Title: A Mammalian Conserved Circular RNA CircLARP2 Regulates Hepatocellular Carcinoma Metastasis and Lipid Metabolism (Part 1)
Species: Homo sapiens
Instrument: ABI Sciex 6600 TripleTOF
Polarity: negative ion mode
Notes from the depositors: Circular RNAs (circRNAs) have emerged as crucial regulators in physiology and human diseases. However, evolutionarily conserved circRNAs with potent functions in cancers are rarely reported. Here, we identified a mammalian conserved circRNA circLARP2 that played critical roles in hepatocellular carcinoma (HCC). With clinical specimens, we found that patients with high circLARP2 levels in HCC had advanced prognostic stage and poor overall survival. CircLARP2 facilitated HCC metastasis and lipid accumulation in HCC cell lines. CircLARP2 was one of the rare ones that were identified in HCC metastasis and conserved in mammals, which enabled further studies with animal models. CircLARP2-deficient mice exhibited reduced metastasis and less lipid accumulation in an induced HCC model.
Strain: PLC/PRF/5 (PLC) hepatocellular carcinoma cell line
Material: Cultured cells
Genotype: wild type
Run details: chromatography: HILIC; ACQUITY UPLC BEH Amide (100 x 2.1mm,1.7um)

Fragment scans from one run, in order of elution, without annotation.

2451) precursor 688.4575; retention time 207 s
92.924	500
286.770	999
322.740	500
365.095	500
419.252	500
649.260	999
649.306	500

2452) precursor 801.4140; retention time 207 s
144.869	999
500.299	999
594.536	999
688.526	999
714.498	999
714.528	999

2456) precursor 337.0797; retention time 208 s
59.011	500
250.089	999
252.066	500
293.070	999

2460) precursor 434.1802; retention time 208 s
70.947	333
87.975	333
94.926	666
140.975	666
142.968	333
195.978	333
246.977	333
255.143	999
398.201	666
398.215	333

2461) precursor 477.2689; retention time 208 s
179.083	999
179.093	333
208.132	333
242.180	333
329.242	666
366.176	333
433.258	666
447.256	333
477.263	999

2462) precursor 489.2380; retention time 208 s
87.972	250
89.967	250
142.968	500
179.085	500
193.976	999
195.976	749
248.979	500
301.979	500
459.225	749
477.273	500

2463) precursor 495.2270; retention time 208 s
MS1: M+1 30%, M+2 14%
89.972	81
116.070	323
140.980	161
144.967	81
163.092	323
170.028	242
193.976	161
451.205	999
452.203	161
495.228	161

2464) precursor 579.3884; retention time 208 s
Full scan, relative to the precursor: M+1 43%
334.128	333
407.156	333
451.190	999
451.220	666
465.218	333
562.127	333

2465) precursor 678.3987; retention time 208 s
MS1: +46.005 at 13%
283.262	250
307.092	125
419.255	250
419.267	125
451.199	250
492.483	250
579.361	250
579.388	376
591.368	999
592.376	250

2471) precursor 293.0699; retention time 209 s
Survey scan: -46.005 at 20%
42.999	56
92.025	111
96.957	56
135.032	999
136.033	111
137.033	56
144.859	56
157.047	56
201.038	56
231.047	167

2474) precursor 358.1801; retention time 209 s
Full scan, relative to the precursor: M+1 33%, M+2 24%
72.994	270
74.020	180
89.973	180
119.053	180
135.027	999
267.069	450
280.199	360
296.087	270
312.195	270
324.196	360

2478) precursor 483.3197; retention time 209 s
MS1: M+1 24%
109.038	163
127.050	325
142.968	163
145.059	651
180.078	163
195.974	163
255.087	651
337.258	325
447.262	325
483.327	999

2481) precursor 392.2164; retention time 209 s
116.031	328
116.049	328
116.068	952
135.032	328
140.977	546
167.086	328
185.161	328
203.089	999
242.188	546
392.218	827

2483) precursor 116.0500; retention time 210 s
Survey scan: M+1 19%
116.052	999

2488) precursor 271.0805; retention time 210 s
74.023	999
79.955	999
80.962	500
92.923	500
94.927	500
203.077	999
205.086	500
228.047	500
271.084	500

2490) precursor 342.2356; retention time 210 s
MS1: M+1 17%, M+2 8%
92.027	33
92.924	65
94.922	33
130.081	131
130.091	65
135.030	999
152.070	33
256.206	65
267.083	428
298.240	65

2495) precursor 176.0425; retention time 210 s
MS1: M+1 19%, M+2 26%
131.043	999

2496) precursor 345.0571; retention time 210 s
131.038	999

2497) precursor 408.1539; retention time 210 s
71.050	200
87.975	400
89.968	200
123.947	999
140.977	599
142.971	200
193.978	999
193.988	200
195.979	599
197.973	200

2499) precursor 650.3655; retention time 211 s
92.924	68
152.996	68
171.093	68
255.091	686
255.107	135
255.237	203
307.089	68
391.211	271
563.330	999
650.374	538

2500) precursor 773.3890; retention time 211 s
171.093	108
241.011	108
391.214	216
409.234	108
563.330	324
563.346	433
563.366	108
650.338	216
686.470	324
773.393	999

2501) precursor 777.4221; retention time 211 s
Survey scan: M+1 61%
686.441	250
686.477	250
687.501	500
773.365	999
773.401	500
773.483	500
773.529	250

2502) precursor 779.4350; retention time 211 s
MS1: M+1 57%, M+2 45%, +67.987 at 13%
241.002	61
391.225	30
777.403	336
777.533	30
779.434	999

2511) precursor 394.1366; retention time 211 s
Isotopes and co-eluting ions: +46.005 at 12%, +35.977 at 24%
143.045	500
144.862	500
146.863	500
157.031	500
158.059	500
164.063	500
229.133	999
296.087	500
314.102	500
333.062	500

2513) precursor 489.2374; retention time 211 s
116.073	43
173.089	27
189.070	279
302.158	27
373.219	34
427.231	27
459.224	999
460.231	34
471.223	34
489.232	277

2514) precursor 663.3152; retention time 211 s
144.964	37
173.098	74
189.068	500
415.220	149
459.215	999
460.231	74
471.226	111
489.239	369
548.284	149
663.320	421

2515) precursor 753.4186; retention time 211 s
427.236	333
459.203	666
460.207	333
489.229	999
581.293	333
663.284	333
663.317	999
663.342	333

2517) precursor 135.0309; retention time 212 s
99.928	999

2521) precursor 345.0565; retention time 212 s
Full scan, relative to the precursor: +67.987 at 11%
92.924	500
125.076	500
135.036	999
146.861	500
225.040	500
267.071	500

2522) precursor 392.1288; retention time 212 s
130.085	500
144.871	999
185.168	500
196.036	999
197.965	500
282.076	500

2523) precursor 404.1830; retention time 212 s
138.059	999
153.031	500
172.035	500
181.063	999
193.976	500
213.081	500
368.160	500
392.201	500

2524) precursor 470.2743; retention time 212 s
146.863	999
181.065	999
262.765	999

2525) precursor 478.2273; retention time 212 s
80.961	333
84.045	666
193.976	666
329.229	333
434.238	999
434.250	333

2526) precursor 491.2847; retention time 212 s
70.946	103
72.942	103
125.942	206
130.089	309
142.979	206
179.081	412
189.078	206
195.974	206
461.229	633
491.283	999

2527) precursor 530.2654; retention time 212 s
144.869	500
179.080	500
189.060	500
196.874	500
461.214	999
461.253	500
491.224	500
491.270	999

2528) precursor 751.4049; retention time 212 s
241.005	999
417.235	999
715.366	999
749.009	999

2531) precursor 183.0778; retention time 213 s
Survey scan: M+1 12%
183.132	999

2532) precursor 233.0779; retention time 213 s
233.160	999

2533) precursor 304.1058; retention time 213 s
87.971	68
89.963	68
135.035	984
136.036	999
172.066	342
178.049	137
267.076	137
268.078	805

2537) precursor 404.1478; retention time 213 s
138.058	999
141.067	999
267.115	999
368.152	999

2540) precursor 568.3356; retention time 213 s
144.967	159
152.877	159
228.139	477
246.981	159
258.141	159
284.761	159
300.984	159
302.979	159
407.988	318
568.337	999

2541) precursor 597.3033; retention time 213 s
78.958	500
140.975	500
152.991	500
193.970	500
301.979	999
301.991	500
302.989	999
303.973	999
356.982	500
437.259	500

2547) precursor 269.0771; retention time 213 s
92.931	685
94.924	514
115.050	342
125.038	342
135.030	999
136.033	685
137.024	342
137.044	342
143.052	514
199.177	342

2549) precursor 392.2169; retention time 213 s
116.073	500
130.089	999
164.072	999
222.059	500
362.153	500

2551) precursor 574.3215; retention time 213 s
70.946	95
146.060	95
195.977	95
243.165	95
260.132	95
260.150	95
312.193	95
324.740	95
544.310	999
556.301	286

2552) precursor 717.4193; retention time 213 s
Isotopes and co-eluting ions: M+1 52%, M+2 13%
257.086	65
544.316	194
545.327	130
574.311	194
574.345	65
687.402	130
717.427	999

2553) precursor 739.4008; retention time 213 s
241.005	53
262.785	53
293.077	53
544.313	53
717.412	491
717.442	211
718.421	53
739.391	999

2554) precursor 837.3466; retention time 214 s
516.019	401
516.677	401
517.987	401
534.331	401
551.965	401
552.015	401
552.662	401
568.997	602
739.383	999
750.513	803

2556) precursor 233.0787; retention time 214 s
59.015	666
87.053	333
115.050	333
144.043	666
160.033	333
172.042	999
196.909	333

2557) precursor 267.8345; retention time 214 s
92.025	69
93.028	78
108.019	26
109.021	44
135.032	999
136.033	925

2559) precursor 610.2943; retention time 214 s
91.967	117
92.927	233
210.833	233
268.794	350
270.790	233
284.773	233
432.235	233
432.255	233
574.301	716
574.325	999

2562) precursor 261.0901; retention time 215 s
41.998	575
74.029	999
78.960	192
82.066	383
92.046	192
94.068	192
97.040	192
109.036	192
144.871	575
151.085	383

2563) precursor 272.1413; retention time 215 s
42.000	999
91.056	999
151.085	500
194.039	999

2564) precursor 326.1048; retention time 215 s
87.973	250
92.924	250
148.857	250
193.056	250
194.068	500
208.087	250
236.085	999
264.024	250

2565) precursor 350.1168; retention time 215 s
41.998	999
91.055	666
94.924	333
95.026	333
152.991	333
154.100	333
158.064	666
180.061	666
229.135	999
312.101	666

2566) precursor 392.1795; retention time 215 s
89.976	500
97.036	500
116.075	999
144.862	500
147.045	500
158.064	500
164.070	999
197.963	500
229.137	999
362.167	999

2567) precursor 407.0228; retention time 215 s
87.969	250
92.029	250
135.033	749
140.975	250
142.971	250
193.978	500
195.966	250
231.034	250
231.056	250
371.037	999

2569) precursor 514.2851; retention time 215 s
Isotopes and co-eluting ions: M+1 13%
140.975	281
142.973	375
193.974	468
195.972	187
246.977	187
246.990	187
354.986	187
405.992	187
448.303	999
448.324	466

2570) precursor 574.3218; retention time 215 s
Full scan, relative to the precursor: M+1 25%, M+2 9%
193.980	253
195.966	127
260.143	253
264.773	127
268.792	127
448.303	253
514.259	253
544.314	818
556.302	253
574.322	999

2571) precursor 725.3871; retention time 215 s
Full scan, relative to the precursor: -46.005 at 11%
152.997	69
208.842	69
544.333	139
574.322	208
725.379	999

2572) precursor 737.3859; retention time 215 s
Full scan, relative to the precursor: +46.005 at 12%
155.070	200
581.283	200
687.539	200
700.349	200
725.338	599
725.387	999
725.493	200
726.375	400

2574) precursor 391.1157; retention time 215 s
83.051	599
87.973	400
92.928	400
100.010	400
111.056	400
123.057	999
140.975	400
155.047	400
167.044	599
180.070	400

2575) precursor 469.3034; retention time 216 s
74.027	500
127.054	500
135.033	500
145.057	500
180.085	500
184.071	749
197.102	500
202.079	500
215.114	500
425.310	999

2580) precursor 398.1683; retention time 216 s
92.932	999
217.060	999
220.112	999
250.118	999
292.121	999
368.155	999

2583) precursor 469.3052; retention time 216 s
74.026	72
142.971	143
154.058	72
199.965	72
266.204	72
432.232	143
433.232	72
448.264	143
448.309	999
449.282	72

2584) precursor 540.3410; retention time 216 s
94.923	500
140.972	999
144.867	500
184.069	500
193.978	999
239.065	500
299.988	999
366.157	999
505.240	999
510.328	999

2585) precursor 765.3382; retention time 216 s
94.923	500
272.797	500
393.243	500
461.664	500
462.978	500
463.002	500
480.683	500
481.305	500
498.971	999
540.328	999

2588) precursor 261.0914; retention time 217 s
46.994	200
74.023	999
82.071	400
97.043	400
109.035	200
130.086	200
136.062	200
139.086	200
144.872	200
151.089	599

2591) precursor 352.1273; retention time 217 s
88.037	500
136.038	500
138.054	999
144.871	500
179.083	999
180.072	999
192.061	999
282.104	999
282.123	999
300.129	999

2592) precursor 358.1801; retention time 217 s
70.947	999
72.943	999
87.977	999
89.969	999
92.927	666
94.926	666
140.974	666
142.969	666
144.972	999
296.094	666

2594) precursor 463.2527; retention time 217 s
87.969	253
89.969	337
140.977	421
142.971	554
144.971	253
193.978	421
195.977	999
197.969	498
248.979	421
301.977	253

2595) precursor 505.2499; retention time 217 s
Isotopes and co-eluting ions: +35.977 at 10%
130.080	333
140.972	333
142.976	333
193.970	333
195.975	999
197.963	333
244.112	333
260.080	333
433.205	333

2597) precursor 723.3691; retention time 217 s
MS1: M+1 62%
283.262	95
284.756	95
302.145	190
530.269	190
530.282	95
560.262	285
560.292	285
723.359	999

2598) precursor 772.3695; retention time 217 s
316.717	62
560.239	62
560.272	62
661.317	62
685.480	62
723.348	247
723.382	392
724.372	123
728.326	185
772.365	999

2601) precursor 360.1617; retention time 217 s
88.041	999
92.925	500
94.922	999
130.082	500
147.044	500
157.076	500
164.070	500
192.981	500
208.083	500
215.050	500

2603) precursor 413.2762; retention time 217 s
88.041	500
89.048	500
115.087	500
129.099	500
130.083	999
152.072	999
255.085	999
311.017	999
355.251	999
399.259	999

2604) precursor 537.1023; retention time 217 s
129.101	500
130.085	500
144.966	500
195.978	500
357.115	500
369.121	500
375.116	500
387.115	500
389.097	500
493.110	999

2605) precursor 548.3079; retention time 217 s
208.836	500
266.801	500
292.176	999
353.983	500
483.244	500
504.129	500

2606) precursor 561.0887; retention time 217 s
135.028	160
181.056	319
195.974	160
231.056	160
371.100	160
425.058	319
531.254	319
531.270	478
543.079	638
561.081	999

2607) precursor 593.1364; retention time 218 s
150.890	250
165.018	500
543.049	250
561.118	250
561.145	999
562.130	250

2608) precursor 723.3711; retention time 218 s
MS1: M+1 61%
141.057	57
165.022	113
435.229	57
561.128	57
706.054	57
723.367	999

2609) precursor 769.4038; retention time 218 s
92.927	250
446.653	250
499.659	250
561.018	500
585.992	250
599.329	250
623.320	250
640.294	250
723.367	999
723.394	500

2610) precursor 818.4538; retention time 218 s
92.938	500
94.924	999
96.923	500
515.331	500
536.553	500
550.554	500
551.322	500
723.356	999
782.482	999
782.501	999

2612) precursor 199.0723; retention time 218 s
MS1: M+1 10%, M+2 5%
74.027	999
92.935	999

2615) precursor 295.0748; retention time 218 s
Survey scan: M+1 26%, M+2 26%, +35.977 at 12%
74.023	500
119.053	500
146.868	500
202.077	500
217.104	500
249.084	999

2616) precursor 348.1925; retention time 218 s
119.047	500
130.082	999
216.134	500
217.108	999
260.127	500

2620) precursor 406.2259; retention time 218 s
80.960	286
86.027	286
119.055	286
121.989	430
145.025	286
163.037	286
237.222	999
241.027	430
324.254	573
406.222	573

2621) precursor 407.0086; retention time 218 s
80.963	666
86.021	333
87.971	333
135.032	666
140.972	999
145.037	999
193.980	666
207.049	999
243.011	666
370.972	999

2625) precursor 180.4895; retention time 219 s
45.003	48
72.994	328
74.002	60
93.038	64
107.051	196
117.036	60
119.053	550
134.039	763
135.046	999
163.040	135

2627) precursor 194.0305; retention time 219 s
70.945	123
72.991	123
107.053	164
117.032	123
119.050	454
123.034	82
133.032	82
134.039	954
135.048	999
163.040	164

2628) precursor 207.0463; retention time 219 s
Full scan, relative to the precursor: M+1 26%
42.999	500
135.045	500
146.862	500
148.867	999

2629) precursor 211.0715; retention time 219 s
92.931	999

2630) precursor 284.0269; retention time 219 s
92.928	999
119.045	333
151.023	333
152.023	333

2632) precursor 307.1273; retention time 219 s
58.029	999
74.020	500
100.003	500
103.049	500
112.958	500
135.027	500
160.077	999
164.065	500
186.085	500
191.064	500

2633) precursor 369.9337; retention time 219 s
100.011	129
119.050	405
163.042	176
206.049	973
207.043	41
218.049	21
246.046	57
263.043	999
264.045	57

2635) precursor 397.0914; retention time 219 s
101.006	38
119.047	98
163.040	35
207.047	197
247.041	23
264.047	286
371.094	999

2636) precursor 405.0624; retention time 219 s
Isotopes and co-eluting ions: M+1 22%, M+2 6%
119.048	180
145.030	130
163.042	106
197.027	45
223.002	27
241.014	190
264.042	36
298.013	69
371.089	78
405.058	999

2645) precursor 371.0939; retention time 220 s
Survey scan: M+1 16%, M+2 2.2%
101.005	38
119.048	91
163.040	38
207.047	219
247.039	14
264.044	354
371.091	999

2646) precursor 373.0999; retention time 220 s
101.007	27
119.053	131
163.044	73
207.045	320
209.051	34
247.043	34
264.047	456
266.051	77
371.097	999
373.100	303

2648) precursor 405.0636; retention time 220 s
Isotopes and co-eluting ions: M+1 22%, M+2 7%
76.970	16
119.048	174
145.033	167
163.040	85
191.974	33
197.021	25
223.006	25
241.016	168
298.017	83
405.061	999
